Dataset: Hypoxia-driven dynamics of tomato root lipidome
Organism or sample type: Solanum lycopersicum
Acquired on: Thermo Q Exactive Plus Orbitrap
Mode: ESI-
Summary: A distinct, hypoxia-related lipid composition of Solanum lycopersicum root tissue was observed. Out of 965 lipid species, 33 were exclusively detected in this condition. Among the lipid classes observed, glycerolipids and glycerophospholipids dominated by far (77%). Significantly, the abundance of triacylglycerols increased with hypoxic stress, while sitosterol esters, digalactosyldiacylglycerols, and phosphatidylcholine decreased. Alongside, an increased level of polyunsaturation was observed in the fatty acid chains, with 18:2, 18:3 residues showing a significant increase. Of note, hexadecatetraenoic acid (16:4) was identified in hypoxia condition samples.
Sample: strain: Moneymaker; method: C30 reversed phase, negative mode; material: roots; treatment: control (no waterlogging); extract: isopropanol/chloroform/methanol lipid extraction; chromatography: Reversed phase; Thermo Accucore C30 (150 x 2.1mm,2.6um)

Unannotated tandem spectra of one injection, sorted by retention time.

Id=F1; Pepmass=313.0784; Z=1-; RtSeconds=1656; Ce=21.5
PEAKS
301.8518 : 3; 297.0477 : 6; 226.9048 : 3; 163.8394 : 6; 112.9841 : 4
91.0206 : 100; 75.0073 : 8; 74.9893 : 4

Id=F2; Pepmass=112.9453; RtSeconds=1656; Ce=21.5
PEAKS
68.9942 : 100

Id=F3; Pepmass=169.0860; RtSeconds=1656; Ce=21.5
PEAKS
169.0858 : 41; 125.0959 : 100; 71.0486 : 8; 65.8870 : 4

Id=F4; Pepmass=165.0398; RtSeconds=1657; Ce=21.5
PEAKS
165.0398 : 81; 149.0086 : 100; 136.9318 : 13; 121.0282 : 49

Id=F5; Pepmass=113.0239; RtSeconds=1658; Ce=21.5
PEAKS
68.9942 : 100

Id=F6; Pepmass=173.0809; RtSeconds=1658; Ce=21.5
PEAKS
173.0809 : 100; 129.8779 : 19; 127.1113 : 5; 112.9839 : 10; 111.0799 : 51
65.8900 : 4; 61.9867 : 5; 59.0123 : 9

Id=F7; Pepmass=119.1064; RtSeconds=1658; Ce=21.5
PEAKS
100.9243 : 37; 70.3811 : 100

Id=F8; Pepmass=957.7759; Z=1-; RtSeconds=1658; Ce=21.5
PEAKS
650.4305 : 100; 628.2643 : 86; 484.4419 : 95; 135.0121 : 83; 121.8447 : 85
75.0885 : 77

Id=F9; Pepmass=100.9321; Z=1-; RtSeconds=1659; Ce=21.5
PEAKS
100.9321 : 100; 51.0602 : 2

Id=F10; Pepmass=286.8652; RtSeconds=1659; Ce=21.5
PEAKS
254.8751 : 100; 191.8339 : 5; 160.8878 : 14; 125.1049 : 4; 112.9842 : 15
104.8533 : 4

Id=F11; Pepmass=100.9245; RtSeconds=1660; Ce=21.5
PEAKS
100.9245 : 100; 57.0330 : 4; 56.9272 : 3

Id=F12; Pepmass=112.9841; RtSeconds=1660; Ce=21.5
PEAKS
112.9841 : 10; 68.9942 : 100
